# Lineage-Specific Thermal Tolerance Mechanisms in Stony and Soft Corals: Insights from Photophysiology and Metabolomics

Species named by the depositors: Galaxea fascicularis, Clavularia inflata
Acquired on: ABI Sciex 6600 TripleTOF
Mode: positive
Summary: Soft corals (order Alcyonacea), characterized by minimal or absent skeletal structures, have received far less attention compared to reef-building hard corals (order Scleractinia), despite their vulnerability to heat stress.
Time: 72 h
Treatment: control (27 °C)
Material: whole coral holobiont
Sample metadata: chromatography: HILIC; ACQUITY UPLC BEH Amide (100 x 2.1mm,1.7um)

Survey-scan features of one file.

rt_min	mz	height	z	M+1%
7.28	404.993	1.4e6	-	-
7.30	414.198	3.3e6	1	16
7.35	146.081	1.5e7	-	-
7.35	199.098	1.1e6	-	-
7.41	126.078	8.6e6	-	-
7.48	126.078	8.2e6	-	-
7.49	540.219	3.9e6	1	25
7.49	415.172	2.3e6	-	-
7.49	297.185	1.9e6	-	-
7.49	429.187	1.8e6	-	-
7.49	554.235	1.7e6	-	-
7.49	433.182	1.2e6	-	-
7.49	549.220	1.2e6	-	-
7.49	384.177	1.2e6	-	-
7.51	126.078	8.7e6	-	-
7.51	112.062	5.4e6	-	-
7.51	262.982	1.6e6	-	-
7.55	247.096	2.1e6	2	24
7.57	146.081	1.3e7	-	-
7.64	112.062	5.6e6	-	-
7.69	146.081	1.1e7	-	-
7.79	126.078	8.4e6	-	-
7.82	126.078	8.3e6	-	-
7.85	112.062	5.3e6	-	-
7.89	126.078	8.0e6	-	-
7.92	126.078	8.1e6	-	-
7.96	146.081	1.2e7	-	-
8.00	126.078	8.1e6	-	-
8.07	165.051	1.2e7	1	11
8.10	112.062	5.0e6	-	-
8.10	167.049	1.8e6	-	-
8.11	181.028	3.1e6	-	-
8.11	322.990	1.4e6	-	-
8.20	146.081	1.2e7	-	-
8.20	140.002	7.6e6	-	-
8.20	131.129	3.7e6	-	-
8.21	112.062	5.3e6	-	-
8.22	126.078	9.0e6	-	-
8.31	116.046	1.7e6	-	-
8.34	442.748	1.9e6	2	57
8.44	203.150	2.9e6	-	-
8.47	126.078	7.7e6	-	-
8.47	112.062	4.4e6	-	-
8.59	124.025	5.6e6	-	-
8.61	158.013	1.4e6	-	-
8.63	142.035	6.4e6	-	-
8.64	371.265	2.8e6	1	21
8.66	183.062	1.6e6	-	-
8.67	112.062	4.2e6	-	-
8.68	221.655	1.3e6	2	33
8.71	98.976	1.8e6	-	-
8.72	112.062	4.5e6	-	-
8.73	189.160	1.5e7	1	9
8.77	126.078	7.5e6	-	-
8.82	170.092	2.4e6	-	-
8.90	126.078	7.8e6	-	-
8.93	321.913	2.3e6	-	-
8.97	101.035	1.4e6	-	-
9.03	126.078	7.9e6	-	-
9.14	112.062	4.2e6	-	-
9.19	126.078	7.8e6	-	-
9.21	112.062	4.3e6	-	-
9.35	277.110	7.4e6	1	13
9.35	179.074	6.8e6	1	11
9.35	171.066	3.1e6	2	13
9.35	117.055	2.6e6	-	-
9.37	126.078	8.4e6	-	-
9.37	99.044	4.7e6	1	6
9.37	122.081	1.1e6	-	-
9.38	112.062	4.6e6	-	-
9.48	112.062	4.5e6	-	-
9.49	146.118	1.2e6	-	-
9.50	144.102	1.5e6	-	-
9.50	202.108	1.5e6	-	-
9.58	112.062	4.7e6	-	-
9.80	83.061	7.9e6	-	-
9.84	112.062	4.6e6	-	-
9.94	83.061	1.0e7	-	-
9.94	126.078	9.8e6	-	-
9.94	128.954	1.6e6	-	-
9.99	112.062	6.0e6	-	-
10.03	112.062	5.6e6	1	4
10.05	126.078	1.1e7	-	-
10.07	665.267	4.3e6	1	39
10.07	540.219	2.4e6	1	24
10.07	554.235	1.3e6	1	36
10.07	297.185	1.3e6	-	-
10.07	549.219	1.1e6	-	-
10.12	679.283	4.5e6	1	35
10.12	600.365	3.6e6	1	34
10.12	583.340	2.7e6	1	43
10.12	562.374	2.7e6	1	37
10.12	414.264	2.1e6	-	-
10.12	725.414	2.1e6	1	39
10.12	415.171	1.9e6	-	-
10.12	581.323	1.8e6	-	-
10.12	412.249	1.8e6	-	-
10.12	658.371	1.7e6	1	39
10.12	804.330	1.7e6	1	42
10.12	783.418	1.5e6	1	44
10.12	410.233	1.5e6	1	24
10.12	349.274	1.4e6	-	-
10.12	790.314	1.4e6	1	42
10.12	582.320	1.4e6	-	-
10.12	457.270	1.4e6	-	-
10.12	299.201	1.3e6	-	-
10.12	585.366	1.3e6	-	-
10.12	429.187	1.2e6	-	-
10.12	383.145	1.1e6	-	-
10.14	298.274	3.0e6	1	23
10.14	280.264	1.9e6	-	-
10.14	320.256	1.5e6	1	21
10.17	151.035	2.5e6	-	-
10.22	126.078	1.3e7	-	-
10.22	97.076	8.7e6	-	-
10.22	112.062	6.7e6	-	-
10.24	99.055	1.2e7	-	-
10.26	125.082	1.1e7	-	-
10.26	128.954	1.4e6	-	-
10.29	99.055	1.6e7	-	-
10.29	110.071	1.5e7	-	-
10.29	96.056	1.3e7	-	-
10.31	125.082	1.3e7	-	-
10.31	97.076	1.2e7	-	-
10.32	104.107	1.2e6	-	-
10.39	126.077	1.5e7	-	-
10.43	126.078	1.5e7	-	-
10.43	111.067	1.4e7	-	-
10.51	125.082	1.6e7	-	-
10.60	165.991	1.1e6	-	-
10.67	140.986	1.1e6	-	-
10.72	126.078	1.5e7	-	-
11.04	112.062	6.7e6	-	-
11.35	112.062	6.6e6	-	-
